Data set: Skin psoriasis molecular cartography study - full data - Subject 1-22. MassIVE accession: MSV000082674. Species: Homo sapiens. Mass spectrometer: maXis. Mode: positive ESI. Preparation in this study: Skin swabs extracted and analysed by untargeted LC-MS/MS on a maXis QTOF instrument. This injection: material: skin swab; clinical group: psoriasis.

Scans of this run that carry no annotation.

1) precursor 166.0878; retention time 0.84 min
84.9651 (rel. 2)
103.0583 (rel. 2)
120.0800 (rel. 87)
121.0831 (rel. 6)
149.0575 (rel. 7)
162.0099 (rel. 3)
166.0860 (rel. 100)

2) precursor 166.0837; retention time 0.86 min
84.9599 (rel. 3)
104.0561 (rel. 2)
120.0806 (rel. 88)
121.0823 (rel. 7)
131.0489 (rel. 2)
149.0569 (rel. 2)
166.0854 (rel. 100)

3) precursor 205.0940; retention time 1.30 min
103.0513 (rel. 8)
131.0673 (rel. 9)
133.0778 (rel. 6)
146.0555 (rel. 10)
165.1172 (rel. 8)
177.9794 (rel. 5)
188.0695 (rel. 100)
189.0739 (rel. 6)
205.0974 (rel. 46)

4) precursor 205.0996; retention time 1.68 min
106.9427 (rel. 3)
111.0851 (rel. 3)
132.0791 (rel. 4)
146.0583 (rel. 20)
159.0891 (rel. 6)
169.0827 (rel. 4)
169.9998 (rel. 5)
170.0552 (rel. 6)
188.0700 (rel. 100)
189.0692 (rel. 16)

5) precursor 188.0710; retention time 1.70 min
128.9520 (rel. 8)
140.9938 (rel. 4)
146.0600 (rel. 24)
153.0837 (rel. 7)
160.0719 (rel. 6)
162.0083 (rel. 6)
165.9928 (rel. 8)
171.1075 (rel. 12)
181.9480 (rel. 6)
188.0680 (rel. 100)

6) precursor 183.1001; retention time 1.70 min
95.0862 (rel. 10)
97.9697 (rel. 9)
113.9641 (rel. 7)
131.9734 (rel. 6)
153.9652 (rel. 7)
159.9685 (rel. 48)
163.9369 (rel. 7)
165.0232 (rel. 8)
177.9707 (rel. 6)
183.0992 (rel. 100)

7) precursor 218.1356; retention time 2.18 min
144.0832 (rel. 34)
160.0194 (rel. 12)
165.0922 (rel. 31)
183.1022 (rel. 100)
184.1061 (rel. 14)
189.0608 (rel. 15)
194.9450 (rel. 17)
199.0987 (rel. 10)
201.1108 (rel. 20)
218.1353 (rel. 14)

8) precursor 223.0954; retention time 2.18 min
159.9661 (rel. 8)
195.1138 (rel. 10)
204.0972 (rel. 6)
207.1417 (rel. 4)
216.9706 (rel. 7)
223.0974 (rel. 100)

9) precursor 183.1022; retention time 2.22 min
95.0836 (rel. 15)
113.9727 (rel. 9)
137.0953 (rel. 13)
147.0444 (rel. 14)
156.9850 (rel. 11)
159.9675 (rel. 14)
165.0893 (rel. 18)
167.0727 (rel. 11)
177.9770 (rel. 11)
183.0994 (rel. 100)

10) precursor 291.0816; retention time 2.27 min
123.0429 (rel. 80)
139.0396 (rel. 74)
140.0442 (rel. 17)
147.0419 (rel. 12)
165.0537 (rel. 22)
167.0526 (rel. 8)
179.0674 (rel. 11)
181.0483 (rel. 20)
273.0721 (rel. 13)
291.0850 (rel. 100)

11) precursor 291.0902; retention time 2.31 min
119.0506 (rel. 15)
123.0417 (rel. 75)
139.0382 (rel. 100)
147.0424 (rel. 23)
161.0561 (rel. 22)
165.0519 (rel. 54)
170.0469 (rel. 16)
179.0672 (rel. 25)
181.0540 (rel. 19)
207.0617 (rel. 22)

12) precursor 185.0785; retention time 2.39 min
79.0522 (rel. 9)
95.0858 (rel. 11)
98.9614 (rel. 10)
153.0506 (rel. 20)
159.9670 (rel. 9)
161.0067 (rel. 10)
162.0119 (rel. 12)
163.9325 (rel. 8)
168.1217 (rel. 11)
185.0791 (rel. 100)

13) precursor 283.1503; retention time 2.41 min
181.0921 (rel. 13)
205.0867 (rel. 14)
207.1064 (rel. 20)
217.0213 (rel. 12)
237.0340 (rel. 11)
246.9788 (rel. 14)
281.1324 (rel. 28)
283.1514 (rel. 100)

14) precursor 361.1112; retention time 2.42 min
155.0623 (rel. 10)
167.0708 (rel. 25)
181.0503 (rel. 100)
183.1071 (rel. 13)
241.0857 (rel. 9)
245.0163 (rel. 9)
265.1382 (rel. 11)
294.0724 (rel. 12)
343.0961 (rel. 17)
359.1008 (rel. 10)

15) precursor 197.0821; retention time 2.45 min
95.0890 (rel. 14)
125.0553 (rel. 12)
138.0659 (rel. 14)
151.0378 (rel. 40)
152.0402 (rel. 19)
158.0020 (rel. 11)
174.9682 (rel. 7)
179.0683 (rel. 21)
190.9875 (rel. 8)
197.0826 (rel. 100)

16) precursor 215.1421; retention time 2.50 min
86.9579 (rel. 12)
95.0451 (rel. 13)
158.0316 (rel. 16)
159.0782 (rel. 15)
171.0839 (rel. 7)
179.0627 (rel. 13)
208.9959 (rel. 15)
215.1383 (rel. 100)

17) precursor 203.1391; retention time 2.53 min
86.0443 (rel. 6)
99.0420 (rel. 9)
114.1165 (rel. 7)
142.1202 (rel. 17)
187.0961 (rel. 21)
203.1408 (rel. 100)

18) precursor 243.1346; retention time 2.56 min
111.0777 (rel. 37)
132.0976 (rel. 100)
137.0950 (rel. 29)
160.0827 (rel. 33)
189.1275 (rel. 32)
191.1447 (rel. 33)
197.1276 (rel. 54)
198.1291 (rel. 38)
207.1326 (rel. 21)
226.1446 (rel. 33)

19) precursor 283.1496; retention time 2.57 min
165.0573 (rel. 8)
173.0646 (rel. 10)
194.0847 (rel. 9)
200.0436 (rel. 7)
221.0878 (rel. 7)
243.1305 (rel. 7)
247.1307 (rel. 11)
263.1639 (rel. 8)
281.1335 (rel. 16)
283.1496 (rel. 100)

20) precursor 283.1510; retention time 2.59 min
143.0735 (rel. 5)
171.0348 (rel. 4)
195.0682 (rel. 4)
208.0575 (rel. 4)
223.0892 (rel. 4)
247.2425 (rel. 7)
249.1660 (rel. 4)
265.1403 (rel. 14)
281.1480 (rel. 7)
283.1524 (rel. 100)

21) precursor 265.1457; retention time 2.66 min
159.0788 (rel. 13)
159.1101 (rel. 10)
187.0751 (rel. 13)
193.0782 (rel. 14)
204.0921 (rel. 8)
217.0969 (rel. 9)
229.1268 (rel. 11)
249.1130 (rel. 17)
256.9394 (rel. 8)
265.1429 (rel. 100)

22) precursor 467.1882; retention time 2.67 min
167.0626 (rel. 9)
193.1077 (rel. 9)
200.1080 (rel. 9)
210.0836 (rel. 10)
283.1391 (rel. 8)
287.1507 (rel. 9)
307.1612 (rel. 10)
359.0127 (rel. 8)
451.1707 (rel. 9)
467.1928 (rel. 100)

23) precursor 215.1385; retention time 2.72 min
95.0910 (rel. 30)
143.9970 (rel. 21)
155.1100 (rel. 51)
197.0747 (rel. 19)
197.1467 (rel. 12)
215.1365 (rel. 100)

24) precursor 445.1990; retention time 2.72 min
157.0644 (rel. 5)
159.1180 (rel. 12)
187.1142 (rel. 5)
191.1120 (rel. 6)
193.0837 (rel. 8)
217.1178 (rel. 4)
247.1348 (rel. 32)
265.1451 (rel. 100)
266.1482 (rel. 24)
283.1588 (rel. 4)

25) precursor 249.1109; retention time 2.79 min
122.1062 (rel. 14)
133.0677 (rel. 14)
169.0672 (rel. 14)
175.0952 (rel. 21)
189.0923 (rel. 20)
213.1160 (rel. 15)
214.1080 (rel. 14)
231.1231 (rel. 21)
243.0972 (rel. 13)
249.1082 (rel. 100)

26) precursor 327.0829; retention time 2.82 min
109.0708 (rel. 18)
119.0822 (rel. 16)
175.0384 (rel. 100)
176.0442 (rel. 29)
182.0482 (rel. 17)
189.0555 (rel. 25)
205.0482 (rel. 30)
217.0555 (rel. 28)
263.0704 (rel. 19)
325.1599 (rel. 27)

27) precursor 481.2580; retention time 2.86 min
137.0580 (rel. 87)
175.0397 (rel. 71)
215.0643 (rel. 32)
239.0593 (rel. 40)
249.1013 (rel. 43)
266.0953 (rel. 32)
267.1555 (rel. 100)
303.1162 (rel. 62)
316.1191 (rel. 33)
451.1662 (rel. 45)

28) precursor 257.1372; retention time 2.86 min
103.0756 (rel. 11)
163.1445 (rel. 12)
174.0880 (rel. 17)
201.0039 (rel. 17)
212.1230 (rel. 15)
221.1516 (rel. 17)
223.1051 (rel. 14)
257.1379 (rel. 100)

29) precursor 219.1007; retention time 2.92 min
129.1145 (rel. 16)
159.0084 (rel. 9)
159.0853 (rel. 15)
174.0664 (rel. 21)
184.1161 (rel. 24)
187.0749 (rel. 11)
189.0811 (rel. 11)
201.0909 (rel. 35)
219.0987 (rel. 100)

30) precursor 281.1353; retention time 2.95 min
143.0346 (rel. 14)
146.0702 (rel. 15)
181.1180 (rel. 11)
199.1441 (rel. 11)
225.1058 (rel. 13)
243.0261 (rel. 11)
262.1265 (rel. 11)
265.1540 (rel. 12)
279.1594 (rel. 10)
281.1376 (rel. 100)

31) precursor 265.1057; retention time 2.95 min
85.0305 (rel. 19)
175.0448 (rel. 13)
191.0985 (rel. 20)
203.9919 (rel. 19)
205.1383 (rel. 11)
234.0859 (rel. 21)
247.1570 (rel. 20)
249.1124 (rel. 51)
249.1631 (rel. 11)
265.1049 (rel. 100)

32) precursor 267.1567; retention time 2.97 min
99.0482 (rel. 4)
101.0590 (rel. 4)
129.0494 (rel. 4)
144.0554 (rel. 4)
159.0714 (rel. 4)
175.0748 (rel. 4)
244.9590 (rel. 3)
249.1098 (rel. 23)
265.1375 (rel. 7)
267.1547 (rel. 100)

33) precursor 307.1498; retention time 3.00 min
103.0357 (rel. 61)
160.9899 (rel. 66)
167.0585 (rel. 73)
181.1210 (rel. 67)
189.0439 (rel. 62)
223.0714 (rel. 67)
258.0712 (rel. 86)
273.0226 (rel. 64)
289.1065 (rel. 100)
305.1316 (rel. 85)

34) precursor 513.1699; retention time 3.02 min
137.0605 (rel. 10)
167.0709 (rel. 13)
181.0520 (rel. 32)
199.0599 (rel. 14)
213.0171 (rel. 13)
227.0696 (rel. 12)
237.0859 (rel. 13)
313.1213 (rel. 11)
342.0865 (rel. 10)
513.1721 (rel. 100)

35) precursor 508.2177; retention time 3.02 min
237.0935 (rel. 36)
241.0833 (rel. 21)
251.1171 (rel. 16)
265.1025 (rel. 21)
265.1250 (rel. 23)
311.1255 (rel. 82)
312.1335 (rel. 23)
329.1347 (rel. 100)
505.1257 (rel. 24)
506.1219 (rel. 34)

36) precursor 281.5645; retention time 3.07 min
99.0436 (rel. 23)
130.0862 (rel. 27)
138.9854 (rel. 22)
163.9757 (rel. 24)
181.0496 (rel. 100)
187.1165 (rel. 23)
203.1066 (rel. 21)
205.1183 (rel. 22)
237.0294 (rel. 54)
245.1437 (rel. 33)

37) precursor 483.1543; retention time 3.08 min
140.0497 (rel. 4)
181.0482 (rel. 100)
182.0503 (rel. 10)
199.0574 (rel. 8)
231.0690 (rel. 15)
242.0673 (rel. 4)
283.0801 (rel. 6)
325.0872 (rel. 8)
360.0266 (rel. 4)
481.2340 (rel. 4)

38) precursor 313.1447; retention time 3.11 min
209.0897 (rel. 18)
211.0784 (rel. 62)
237.0878 (rel. 30)
259.1082 (rel. 38)
260.1238 (rel. 18)
277.1184 (rel. 100)
278.1233 (rel. 23)
279.1614 (rel. 20)
295.1308 (rel. 84)
311.1454 (rel. 17)

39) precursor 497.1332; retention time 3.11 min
97.0302 (rel. 4)
167.0729 (rel. 13)
171.0636 (rel. 4)
181.0478 (rel. 100)
191.0275 (rel. 4)
199.0598 (rel. 15)
200.0711 (rel. 5)
217.0858 (rel. 4)
325.0911 (rel. 8)
343.0987 (rel. 27)

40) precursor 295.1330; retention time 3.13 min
103.0819 (rel. 25)
211.0799 (rel. 44)
212.0820 (rel. 28)
229.0794 (rel. 22)
235.0733 (rel. 35)
249.1422 (rel. 40)
253.0904 (rel. 30)
253.1845 (rel. 19)
261.0928 (rel. 22)
295.1356 (rel. 100)

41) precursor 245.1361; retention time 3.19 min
85.1004 (rel. 19)
125.0967 (rel. 21)
137.1317 (rel. 14)
171.0977 (rel. 16)
183.1040 (rel. 14)
190.1194 (rel. 18)
199.1877 (rel. 14)
215.0941 (rel. 22)
228.1179 (rel. 13)
245.1354 (rel. 100)

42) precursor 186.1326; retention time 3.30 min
86.0943 (rel. 12)
145.1022 (rel. 10)
163.1147 (rel. 100)
164.1145 (rel. 17)
167.0923 (rel. 9)
167.9963 (rel. 9)
181.1212 (rel. 23)
181.9489 (rel. 16)

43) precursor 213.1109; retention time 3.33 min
108.0591 (rel. 33)
123.0753 (rel. 18)
123.0922 (rel. 7)
162.0195 (rel. 22)
195.1245 (rel. 16)
197.1251 (rel. 16)
213.1072 (rel. 100)

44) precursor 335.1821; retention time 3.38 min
98.0673 (rel. 14)
101.0604 (rel. 13)
164.1124 (rel. 12)
198.0722 (rel. 11)
221.1127 (rel. 14)
251.1208 (rel. 13)
313.2133 (rel. 12)
317.1544 (rel. 12)
333.1593 (rel. 11)
335.1807 (rel. 100)

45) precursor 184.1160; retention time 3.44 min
95.0111 (rel. 16)
97.0476 (rel. 18)
127.0921 (rel. 17)
137.0566 (rel. 17)
156.1334 (rel. 26)
161.0982 (rel. 59)
163.1102 (rel. 17)
167.0935 (rel. 22)
167.1114 (rel. 27)
184.1199 (rel. 100)

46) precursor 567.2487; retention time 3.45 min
181.0513 (rel. 100)
182.0545 (rel. 17)
184.0735 (rel. 10)
199.0595 (rel. 20)
207.1397 (rel. 19)
268.1595 (rel. 12)
307.1458 (rel. 9)
335.1115 (rel. 8)
343.0970 (rel. 14)
565.2591 (rel. 10)

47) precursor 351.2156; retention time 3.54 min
144.0707 (rel. 4)
182.1527 (rel. 5)
235.0954 (rel. 7)
269.1913 (rel. 4)
293.1374 (rel. 5)
307.1485 (rel. 6)
333.2127 (rel. 7)
349.1604 (rel. 12)
349.1907 (rel. 7)
351.2125 (rel. 100)

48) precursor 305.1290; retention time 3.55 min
167.0348 (rel. 11)
181.1199 (rel. 12)
197.1110 (rel. 12)
213.1468 (rel. 12)
243.1315 (rel. 10)
253.2255 (rel. 13)
269.2065 (rel. 11)
297.0966 (rel. 13)
303.1347 (rel. 15)
305.1330 (rel. 100)

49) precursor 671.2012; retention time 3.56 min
181.0471 (rel. 100)
199.0580 (rel. 8)
239.1065 (rel. 8)
251.0659 (rel. 12)
311.0954 (rel. 20)
325.0909 (rel. 11)
329.1038 (rel. 80)
330.1042 (rel. 16)
343.1064 (rel. 24)
671.1938 (rel. 13)

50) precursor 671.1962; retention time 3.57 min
181.0471 (rel. 100)
182.0532 (rel. 14)
207.0691 (rel. 6)
311.0924 (rel. 28)
312.0968 (rel. 10)
329.1023 (rel. 38)
330.1056 (rel. 19)
343.0990 (rel. 32)
344.1093 (rel. 12)
671.1913 (rel. 20)

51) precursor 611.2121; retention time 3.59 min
121.0292 (rel. 10)
209.0780 (rel. 12)
211.0738 (rel. 11)
237.0863 (rel. 12)
265.0699 (rel. 19)
283.0812 (rel. 100)
284.0880 (rel. 18)
293.1181 (rel. 7)
296.1528 (rel. 6)
609.3278 (rel. 12)

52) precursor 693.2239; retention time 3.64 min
181.0528 (rel. 81)
200.0652 (rel. 66)
263.0942 (rel. 72)
273.0726 (rel. 69)
297.1047 (rel. 82)
329.1456 (rel. 71)
383.0912 (rel. 75)
384.1688 (rel. 76)
409.2358 (rel. 100)
413.1756 (rel. 69)

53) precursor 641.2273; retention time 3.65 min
151.0367 (rel. 79)
152.0405 (rel. 8)
169.0440 (rel. 32)
237.0952 (rel. 5)
247.1290 (rel. 6)
295.0822 (rel. 15)
311.1324 (rel. 9)
313.0909 (rel. 100)
314.0967 (rel. 23)
330.1485 (rel. 8)

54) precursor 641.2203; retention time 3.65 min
128.0718 (rel. 6)
151.0379 (rel. 62)
152.0376 (rel. 7)
167.0664 (rel. 8)
169.0488 (rel. 26)
181.0518 (rel. 19)
291.1900 (rel. 7)
313.0920 (rel. 100)
314.0967 (rel. 24)
329.1021 (rel. 7)

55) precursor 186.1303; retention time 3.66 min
83.0864 (rel. 21)
95.0819 (rel. 27)
116.9690 (rel. 18)
125.0340 (rel. 18)
127.0966 (rel. 22)
128.0973 (rel. 20)
139.0409 (rel. 21)
163.1139 (rel. 100)
181.1254 (rel. 79)
186.1285 (rel. 69)

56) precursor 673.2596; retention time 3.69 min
151.0394 (rel. 10)
181.0490 (rel. 100)
182.0525 (rel. 10)
199.0594 (rel. 7)
313.0892 (rel. 7)
313.1352 (rel. 4)
325.0886 (rel. 5)
331.1535 (rel. 19)
332.1694 (rel. 5)
343.1051 (rel. 10)

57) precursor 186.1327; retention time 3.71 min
99.0611 (rel. 15)
107.0546 (rel. 16)
133.9752 (rel. 14)
142.0536 (rel. 15)
145.1038 (rel. 14)
163.1150 (rel. 63)
163.9456 (rel. 14)
167.1026 (rel. 38)
181.1257 (rel. 55)
186.1295 (rel. 100)

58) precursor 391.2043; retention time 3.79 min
149.0196 (rel. 17)
190.1134 (rel. 11)
205.0959 (rel. 12)
223.1187 (rel. 14)
245.0665 (rel. 13)
355.0920 (rel. 13)
372.1422 (rel. 16)
373.1772 (rel. 19)
373.2156 (rel. 21)
391.2081 (rel. 100)

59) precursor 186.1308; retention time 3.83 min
93.0360 (rel. 6)
127.0928 (rel. 6)
134.9609 (rel. 5)
143.9570 (rel. 6)
145.0994 (rel. 6)
162.0987 (rel. 6)
163.1142 (rel. 100)
179.9771 (rel. 8)
181.1275 (rel. 31)
186.1303 (rel. 100)

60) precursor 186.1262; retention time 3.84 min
75.0283 (rel. 14)
97.0505 (rel. 8)
127.0893 (rel. 9)
163.1152 (rel. 100)
164.1150 (rel. 30)
168.1152 (rel. 7)
171.1112 (rel. 7)
179.0795 (rel. 17)
181.1269 (rel. 23)
182.1300 (rel. 31)

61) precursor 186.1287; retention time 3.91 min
121.0699 (rel. 6)
127.0943 (rel. 6)
142.9595 (rel. 6)
145.1005 (rel. 14)
146.1062 (rel. 4)
162.0204 (rel. 6)
163.1156 (rel. 88)
164.1144 (rel. 9)
181.1270 (rel. 25)
186.1316 (rel. 100)

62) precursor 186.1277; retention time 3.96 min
97.0468 (rel. 8)
97.9937 (rel. 9)
121.0687 (rel. 6)
127.0976 (rel. 19)
145.1040 (rel. 5)
146.9659 (rel. 6)
163.1161 (rel. 100)
163.9764 (rel. 6)
181.1265 (rel. 46)
186.1311 (rel. 66)

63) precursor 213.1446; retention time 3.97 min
143.9951 (rel. 6)
162.0086 (rel. 18)
177.0873 (rel. 7)
180.2345 (rel. 3)
186.9248 (rel. 9)
194.1607 (rel. 8)
213.1440 (rel. 100)

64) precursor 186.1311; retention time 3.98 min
89.0428 (rel. 7)
127.0940 (rel. 21)
145.1062 (rel. 29)
146.1064 (rel. 11)
161.1034 (rel. 9)
163.1164 (rel. 100)
164.1123 (rel. 19)
167.1014 (rel. 14)
181.1254 (rel. 20)
186.1313 (rel. 62)

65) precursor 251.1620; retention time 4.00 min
90.9780 (rel. 10)
171.1190 (rel. 13)
175.1092 (rel. 11)
177.1674 (rel. 7)
186.0015 (rel. 13)
192.0592 (rel. 9)
229.0318 (rel. 8)
233.1111 (rel. 8)
251.1653 (rel. 100)

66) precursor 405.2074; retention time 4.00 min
109.1004 (rel. 26)
129.0900 (rel. 27)
217.1024 (rel. 39)
218.1413 (rel. 24)
227.1277 (rel. 33)
283.0842 (rel. 28)
345.1132 (rel. 29)
369.2057 (rel. 24)
387.1997 (rel. 100)
403.1670 (rel. 34)

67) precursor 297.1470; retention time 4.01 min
99.0773 (rel. 53)
199.0772 (rel. 42)
209.1168 (rel. 42)
209.1465 (rel. 44)
223.0690 (rel. 93)
237.0936 (rel. 100)
239.2390 (rel. 78)
257.2508 (rel. 48)
261.1217 (rel. 60)
280.1405 (rel. 43)

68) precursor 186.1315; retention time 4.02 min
79.0206 (rel. 7)
81.0172 (rel. 5)
104.0580 (rel. 5)
128.0902 (rel. 6)
145.1041 (rel. 12)
163.1150 (rel. 100)
164.1136 (rel. 18)
181.1248 (rel. 45)
182.1277 (rel. 10)
186.1300 (rel. 96)

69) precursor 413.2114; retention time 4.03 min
89.0620 (rel. 12)
95.0816 (rel. 24)
99.0442 (rel. 18)
161.0946 (rel. 12)
161.1346 (rel. 13)
239.1162 (rel. 18)
255.1703 (rel. 15)
269.0552 (rel. 16)
361.2299 (rel. 15)
413.2127 (rel. 100)

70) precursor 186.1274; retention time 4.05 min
86.0492 (rel. 10)
95.0498 (rel. 12)
99.0668 (rel. 11)
127.0910 (rel. 31)
128.0968 (rel. 12)
145.1089 (rel. 16)
146.1050 (rel. 17)
163.1144 (rel. 100)
181.1229 (rel. 48)
186.1299 (rel. 89)

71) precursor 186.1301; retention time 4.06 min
127.0959 (rel. 10)
128.0893 (rel. 8)
134.0124 (rel. 5)
140.9994 (rel. 5)
161.9664 (rel. 5)
163.1147 (rel. 98)
164.1015 (rel. 4)
164.1156 (rel. 7)
181.1229 (rel. 33)
186.1297 (rel. 100)

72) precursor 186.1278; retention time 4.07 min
99.0602 (rel. 12)
127.1040 (rel. 9)
145.1023 (rel. 17)
146.1103 (rel. 6)
163.1152 (rel. 100)
164.1179 (rel. 17)
165.1117 (rel. 5)
181.1246 (rel. 38)
182.1262 (rel. 7)
186.1301 (rel. 93)

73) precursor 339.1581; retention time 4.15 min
91.0600 (rel. 20)
92.0601 (rel. 18)
175.0806 (rel. 18)
177.0856 (rel. 25)
189.0869 (rel. 19)
207.0965 (rel. 22)
228.0738 (rel. 19)
299.2957 (rel. 20)
337.1508 (rel. 18)
339.1563 (rel. 100)

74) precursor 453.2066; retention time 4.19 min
166.0619 (rel. 15)
209.0749 (rel. 44)
209.1223 (rel. 15)
265.0988 (rel. 15)
267.1000 (rel. 16)
309.1743 (rel. 19)
335.1473 (rel. 24)
433.2577 (rel. 26)
451.2622 (rel. 94)
453.2080 (rel. 100)

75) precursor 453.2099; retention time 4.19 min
99.0442 (rel. 11)
181.0961 (rel. 6)
209.0811 (rel. 13)
211.1318 (rel. 6)
265.1120 (rel. 7)
309.1675 (rel. 8)
335.1865 (rel. 11)
435.2654 (rel. 7)
451.2668 (rel. 100)
453.2102 (rel. 99)

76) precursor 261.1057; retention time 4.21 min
201.0831 (rel. 8)
214.9939 (rel. 8)
233.0731 (rel. 10)
255.0740 (rel. 8)
259.1971 (rel. 8)
261.1075 (rel. 100)

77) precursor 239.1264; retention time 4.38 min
109.1033 (rel. 20)
123.1192 (rel. 20)
126.9765 (rel. 23)
183.1184 (rel. 14)
194.0675 (rel. 11)
211.0962 (rel. 17)
214.9915 (rel. 19)
221.1867 (rel. 8)
225.0915 (rel. 19)
239.1233 (rel. 100)

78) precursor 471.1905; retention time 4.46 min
97.0992 (rel. 12)
110.0668 (rel. 9)
227.0570 (rel. 32)
237.0750 (rel. 10)
258.0756 (rel. 13)
263.0836 (rel. 21)
301.0961 (rel. 21)
437.2824 (rel. 10)
455.2309 (rel. 13)
471.1903 (rel. 100)

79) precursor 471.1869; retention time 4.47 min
163.1088 (rel. 10)
167.0341 (rel. 11)
223.1335 (rel. 11)
227.0584 (rel. 13)
245.0623 (rel. 16)
263.0821 (rel. 16)
267.1493 (rel. 10)
301.0914 (rel. 25)
436.2887 (rel. 16)
471.1895 (rel. 100)

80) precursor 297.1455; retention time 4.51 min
107.0508 (rel. 100)
108.0521 (rel. 35)
111.0800 (rel. 18)
113.0613 (rel. 19)
163.1465 (rel. 22)
179.0292 (rel. 17)
209.1587 (rel. 19)
238.1717 (rel. 23)
257.2458 (rel. 76)
279.2132 (rel. 18)

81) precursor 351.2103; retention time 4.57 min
121.0720 (rel. 13)
139.0793 (rel. 8)
171.1351 (rel. 13)
249.1478 (rel. 8)
271.1619 (rel. 11)
289.0750 (rel. 10)
315.1976 (rel. 9)
317.2136 (rel. 8)
349.1974 (rel. 21)
351.2122 (rel. 100)

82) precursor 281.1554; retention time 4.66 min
95.0483 (rel. 34)
107.0460 (rel. 28)
111.1197 (rel. 35)
155.1461 (rel. 36)
168.0338 (rel. 35)
211.0760 (rel. 100)
213.0863 (rel. 39)
239.0968 (rel. 29)
240.2095 (rel. 29)
263.1603 (rel. 28)

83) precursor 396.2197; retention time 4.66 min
127.1136 (rel. 7)
155.1087 (rel. 7)
161.9915 (rel. 6)
179.0096 (rel. 8)
220.0395 (rel. 6)
249.1840 (rel. 9)
325.1046 (rel. 9)
348.1888 (rel. 7)
377.2628 (rel. 12)
396.2179 (rel. 100)

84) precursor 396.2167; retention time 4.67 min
147.1152 (rel. 8)
167.1405 (rel. 8)
170.0445 (rel. 8)
189.1624 (rel. 14)
199.1079 (rel. 7)
207.0650 (rel. 8)
209.1169 (rel. 8)
348.1861 (rel. 9)
363.2236 (rel. 7)
396.2202 (rel. 100)

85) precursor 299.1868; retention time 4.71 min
111.0828 (rel. 84)
135.0740 (rel. 61)
140.1492 (rel. 80)
143.0254 (rel. 62)
143.0725 (rel. 71)
148.0434 (rel. 100)
197.0453 (rel. 56)
239.2330 (rel. 50)
257.2578 (rel. 93)
279.1249 (rel. 60)

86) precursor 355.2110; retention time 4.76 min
109.1007 (rel. 11)
139.0812 (rel. 14)
165.8509 (rel. 10)
167.0739 (rel. 10)
167.1065 (rel. 100)
183.1037 (rel. 16)
189.1081 (rel. 12)
238.1424 (rel. 12)
347.2163 (rel. 12)
355.2112 (rel. 56)

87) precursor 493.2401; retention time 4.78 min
245.1304 (rel. 9)
249.1086 (rel. 21)
264.1302 (rel. 8)
305.1340 (rel. 14)
313.1749 (rel. 8)
415.1680 (rel. 8)
490.2961 (rel. 8)
491.2224 (rel. 17)
491.2843 (rel. 15)
493.2471 (rel. 100)

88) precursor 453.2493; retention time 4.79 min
97.0661 (rel. 14)
135.1137 (rel. 21)
197.1342 (rel. 19)
205.1284 (rel. 13)
395.2821 (rel. 12)
434.2631 (rel. 15)
436.2703 (rel. 13)
451.1975 (rel. 14)
451.2672 (rel. 19)
453.2481 (rel. 100)

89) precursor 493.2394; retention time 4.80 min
143.1167 (rel. 9)
191.1095 (rel. 9)
229.1270 (rel. 9)
249.1077 (rel. 12)
257.1409 (rel. 9)
334.0811 (rel. 8)
457.2797 (rel. 9)
477.3205 (rel. 8)
491.2611 (rel. 10)
493.2412 (rel. 100)

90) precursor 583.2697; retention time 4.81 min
209.1526 (rel. 12)
219.1146 (rel. 11)
221.1419 (rel. 11)
239.1225 (rel. 10)
249.1165 (rel. 10)
293.1363 (rel. 17)
423.2047 (rel. 17)
580.3492 (rel. 13)
581.3134 (rel. 31)
583.2724 (rel. 100)

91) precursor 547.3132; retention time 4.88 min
213.1121 (rel. 44)
227.1278 (rel. 40)
245.1393 (rel. 45)
341.1903 (rel. 75)
355.2131 (rel. 44)
359.2039 (rel. 74)
369.2286 (rel. 93)
373.2216 (rel. 100)
387.2059 (rel. 45)
529.3016 (rel. 68)

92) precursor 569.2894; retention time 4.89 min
183.1085 (rel. 6)
189.1128 (rel. 12)
244.9876 (rel. 5)
353.2375 (rel. 5)
381.1867 (rel. 7)
395.2023 (rel. 6)
396.2160 (rel. 5)
551.4128 (rel. 5)
567.2992 (rel. 7)
569.2922 (rel. 100)

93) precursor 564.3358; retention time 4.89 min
95.0489 (rel. 87)
227.1253 (rel. 69)
228.1362 (rel. 59)
229.1476 (rel. 50)
245.1362 (rel. 99)
369.2213 (rel. 59)
387.2057 (rel. 60)
401.2194 (rel. 100)
561.3433 (rel. 54)
562.3392 (rel. 89)

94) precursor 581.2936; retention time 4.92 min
123.0394 (rel. 13)
184.0672 (rel. 11)
195.0998 (rel. 11)
267.1678 (rel. 11)
309.1901 (rel. 12)
417.2331 (rel. 11)
463.2670 (rel. 12)
579.2565 (rel. 11)
579.3137 (rel. 11)
581.2906 (rel. 100)

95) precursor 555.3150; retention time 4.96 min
169.0850 (rel. 7)
171.1041 (rel. 5)
221.1143 (rel. 6)
245.1407 (rel. 7)
369.2278 (rel. 8)
395.2011 (rel. 15)
396.1357 (rel. 7)
521.3142 (rel. 6)
553.0500 (rel. 8)
555.3154 (rel. 100)

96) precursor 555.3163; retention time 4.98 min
107.0835 (rel. 10)
137.0628 (rel. 15)
203.0774 (rel. 9)
227.1320 (rel. 11)
227.1591 (rel. 13)
383.2039 (rel. 9)
437.2015 (rel. 9)
539.2902 (rel. 9)
553.2729 (rel. 12)
555.3123 (rel. 100)

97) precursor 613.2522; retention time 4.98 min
123.0747 (rel. 28)
125.0973 (rel. 26)
227.1243 (rel. 41)
233.0852 (rel. 25)
337.1981 (rel. 26)
367.2033 (rel. 29)
369.2061 (rel. 26)
453.1775 (rel. 26)
611.3471 (rel. 71)
613.2577 (rel. 100)

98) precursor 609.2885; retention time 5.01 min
85.0227 (rel. 4)
97.1073 (rel. 5)
125.0892 (rel. 4)
209.0787 (rel. 14)
227.1264 (rel. 6)
409.2699 (rel. 6)
423.1974 (rel. 9)
467.2627 (rel. 5)
582.2549 (rel. 4)
609.2877 (rel. 100)

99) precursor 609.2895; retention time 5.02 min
209.0826 (rel. 5)
215.1246 (rel. 4)
251.1248 (rel. 5)
388.2476 (rel. 4)
421.1886 (rel. 8)
422.1919 (rel. 5)
562.6725 (rel. 5)
607.2716 (rel. 5)
607.3475 (rel. 12)
609.2884 (rel. 100)

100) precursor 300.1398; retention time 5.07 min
99.0752 (rel. 26)
107.0484 (rel. 100)
107.0830 (rel. 28)
189.1188 (rel. 35)
240.2346 (rel. 44)
245.0692 (rel. 53)
249.0683 (rel. 63)
263.0723 (rel. 27)
264.2735 (rel. 38)
287.0879 (rel. 33)
